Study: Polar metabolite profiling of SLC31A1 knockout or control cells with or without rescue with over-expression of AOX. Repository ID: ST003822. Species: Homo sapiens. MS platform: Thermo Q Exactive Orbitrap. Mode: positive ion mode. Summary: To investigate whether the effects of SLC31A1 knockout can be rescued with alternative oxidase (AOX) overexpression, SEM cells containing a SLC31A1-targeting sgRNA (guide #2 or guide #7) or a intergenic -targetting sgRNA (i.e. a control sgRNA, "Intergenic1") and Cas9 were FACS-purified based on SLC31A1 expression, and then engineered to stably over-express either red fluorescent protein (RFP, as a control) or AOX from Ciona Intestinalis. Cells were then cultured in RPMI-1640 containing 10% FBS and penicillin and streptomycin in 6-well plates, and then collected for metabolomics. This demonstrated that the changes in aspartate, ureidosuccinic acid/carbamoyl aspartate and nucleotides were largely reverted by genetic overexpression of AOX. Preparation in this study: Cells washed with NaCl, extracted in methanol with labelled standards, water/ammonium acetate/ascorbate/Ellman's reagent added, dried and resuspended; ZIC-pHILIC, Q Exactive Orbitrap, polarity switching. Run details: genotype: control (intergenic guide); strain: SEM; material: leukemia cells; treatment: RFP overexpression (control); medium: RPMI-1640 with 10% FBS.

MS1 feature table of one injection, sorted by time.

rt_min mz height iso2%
18.81 968.769 2.9e4 -
18.81 209.973 2.6e4 -
18.81 234.905 2.5e4 -
18.81 842.703 2.4e4 -
18.81 237.196 2.4e4 -
18.81 198.149 2.3e4 -
18.81 234.930 2.3e4 -
18.81 251.000 2.2e4 -
18.81 381.877 2.2e4 -
18.84 592.827 7.3e4 -
18.84 530.829 6.9e4 -
18.84 804.755 3.5e4 -
18.84 751.773 3.2e4 -
18.84 245.233 3.1e4 -
18.84 192.131 2.7e4 -
18.84 843.741 2.4e4 -
18.86 151.096 6.9e4 -
18.86 776.760 3.5e4 -
18.86 944.723 3.3e4 -
18.86 822.789 3.1e4 -
18.86 110.060 2.6e4 -
18.86 188.129 2.4e4 -
18.89 838.758 5.5e4 -
18.89 780.706 3.6e4 -
18.89 144.066 3.6e4 -
18.89 124.039 3.2e4 -
18.89 785.778 2.8e4 -
18.89 826.737 2.4e4 -
18.89 115.050 2.2e4 -
18.91 118.086 3.3e5 -
18.91 636.790 5.5e4 -
18.91 900.764 4.4e4 -
18.91 206.943 3.5e4 -
18.91 143.082 3.0e4 -
18.91 815.749 2.5e4 -
18.91 846.745 2.4e4 -
18.94 654.826 7.4e4 -
18.94 716.824 5.7e4 -
18.94 698.788 5.5e4 -
18.94 185.092 4.3e4 -
18.94 800.806 3.9e4 -
18.97 508.846 8.8e4 -
18.97 614.806 6.4e4 -
18.97 676.804 6.2e4 -
18.97 782.770 3.2e4 -
18.99 552.811 1.6e5 -
18.99 658.772 6.2e4 -
18.99 798.743 4.1e4 -
18.99 906.771 3.4e4 -
18.99 378.878 3.4e4 -
18.99 420.866 3.3e4 -
18.99 160.016 3.2e4 -
18.99 250.988 3.1e4 -
18.99 421.334 2.7e4 -
19.02 172.133 8.9e4 -
19.02 592.801 5.4e4 -
19.02 720.772 4.0e4 -
19.02 193.143 3.3e4 -
19.02 884.787 3.2e4 -
19.02 352.899 2.7e4 -
19.02 484.843 2.4e4 -
19.02 239.128 2.3e4 -
19.07 175.090 4.7e4 -
19.10 312.907 2.6e4 -
19.10 163.033 2.2e4 -
19.12 139.050 3.3e4 -
19.12 709.784 2.4e4 -
19.15 139.087 2.6e4 -
19.17 464.843 2.3e4 -
19.20 358.879 2.9e4 -
19.20 398.871 2.8e4 -
19.33 480.817 2.9e4 -
19.36 147.055 2.4e4 -
19.38 172.152 9.5e4 -
19.41 241.155 3.8e4 -
19.41 500.869 2.2e4 -
19.43 322.831 6.8e4 -
19.43 388.803 5.8e4 -
19.43 304.248 2.2e4 -
19.46 244.191 8.1e4 -
19.49 152.047 1.5e5 -
19.51 217.107 3.1e4 -
19.51 222.112 2.9e4 -
19.54 208.154 6.0e4 -
19.54 242.910 4.6e4 -
19.54 374.852 3.9e4 -
19.54 382.843 3.2e4 -
19.56 240.931 3.1e4 -
19.56 404.823 2.7e4 -
19.59 234.922 3.1e4 -
19.59 338.852 2.8e4 -
19.59 284.920 2.8e4 -
19.59 155.107 2.4e4 -
19.62 308.881 4.7e4 -
19.62 242.878 2.2e4 -
19.67 160.060 3.9e4 -
19.72 180.904 2.5e4 -
19.75 104.071 8.5e4 -
19.77 202.918 6.2e4 -
19.77 300.896 4.0e4 -
